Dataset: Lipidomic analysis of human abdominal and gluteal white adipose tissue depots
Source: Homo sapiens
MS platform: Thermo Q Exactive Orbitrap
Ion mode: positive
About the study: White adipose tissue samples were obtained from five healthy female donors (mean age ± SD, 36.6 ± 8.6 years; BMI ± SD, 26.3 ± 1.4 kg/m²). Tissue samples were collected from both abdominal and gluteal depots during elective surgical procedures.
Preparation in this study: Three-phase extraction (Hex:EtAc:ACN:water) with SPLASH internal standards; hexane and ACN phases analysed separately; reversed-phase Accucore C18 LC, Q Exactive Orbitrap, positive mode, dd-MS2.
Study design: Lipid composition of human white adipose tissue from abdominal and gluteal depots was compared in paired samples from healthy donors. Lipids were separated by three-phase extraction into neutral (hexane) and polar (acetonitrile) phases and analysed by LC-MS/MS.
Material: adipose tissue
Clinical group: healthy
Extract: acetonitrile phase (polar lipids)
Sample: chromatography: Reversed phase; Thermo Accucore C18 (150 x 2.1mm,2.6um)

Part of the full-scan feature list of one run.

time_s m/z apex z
67 461.328 5.6e5 -
69 460.270 5.0e7 1
69 415.212 4.3e7 1
69 454.292 3.5e7 1
69 432.239 2.9e7 1
69 318.281 1.5e7 1
69 482.323 8.7e6 1
69 381.203 8.6e6 -
69 325.140 5.9e6 -
69 475.221 5.8e6 -
69 317.285 3.9e6 -
69 274.255 3.8e6 1
69 373.272 3.7e6 2
69 567.365 3.5e6 -
69 486.266 3.2e6 -
69 453.168 2.7e6 -
69 446.254 2.3e6 -
69 274.299 1.5e6 -
69 260.222 1.1e6 -
69 274.423 1.0e6 -
69 498.300 7.0e5 -
72 684.490 1.2e6 -
72 312.160 7.5e5 -
72 314.269 5.3e5 -
74 316.285 1.4e6 -
74 395.291 9.1e5 2
74 351.259 5.7e5 -
74 321.243 5.5e5 -
77 290.269 1.5e8 1
77 425.317 1.8e7 1
77 272.259 1.2e7 1
77 288.254 1.5e6 -
77 254.248 1.4e6 -
77 316.266 1.4e6 -
77 552.412 1.3e6 1
77 387.194 1.1e6 -
77 596.438 1.1e6 -
77 562.375 1.0e6 -
77 407.349 6.6e5 -
77 338.247 5.6e5 1
77 343.296 5.4e5 -
80 508.386 1.2e6 -
80 514.862 5.6e5 2
82 288.290 1.5e6 1
82 327.079 1.1e6 -
82 464.359 9.7e5 -
82 420.333 5.8e5 1
85 510.319 1.8e6 -
85 304.300 1.6e6 1
85 515.274 1.4e6 -
90 294.207 1.2e7 1
90 322.238 8.6e6 1
90 277.180 1.4e6 -
93 365.137 1.2e6 1
93 388.213 1.1e6 -
93 343.155 5.8e5 -
96 437.375 8.1e5 -
98 346.332 7.5e6 1
98 267.196 7.2e5 1
101 302.306 1.3e8 1
101 358.202 7.8e6 1
101 313.144 6.9e6 1
101 335.126 6.5e6 -
101 351.100 3.5e6 -
101 346.313 2.8e6 1
101 256.300 8.5e5 1
101 345.317 7.7e5 -
104 288.254 6.1e6 1
104 310.236 1.4e6 -
104 672.387 1.1e6 1
109 258.280 1.3e7 1
109 608.392 6.3e5 -
112 267.173 2.4e6 1
112 328.322 7.3e5 1
112 314.342 5.7e5 -
114 301.142 1.2e7 1
114 318.301 1.2e7 1
114 279.160 6.7e6 1
114 324.217 2.6e6 1
114 300.290 1.6e6 1
114 317.116 1.4e6 -
114 468.391 5.8e5 1
117 399.252 1.8e6 -
128 273.254 1.4e6 -
128 332.332 6.9e5 1
133 288.254 1.4e6 1
133 678.480 8.8e5 1
133 658.408 6.6e5 -
133 354.337 5.6e5 1
136 634.454 1.6e6 1
141 590.428 2.2e6 1
141 544.341 1.9e6 1
141 425.216 1.0e6 -
141 403.234 8.7e5 -
141 448.292 6.4e5 -
144 258.243 5.2e6 1
144 546.402 2.5e6 1
149 502.375 2.6e6 1
149 502.294 1.2e6 1
149 368.280 9.2e5 1
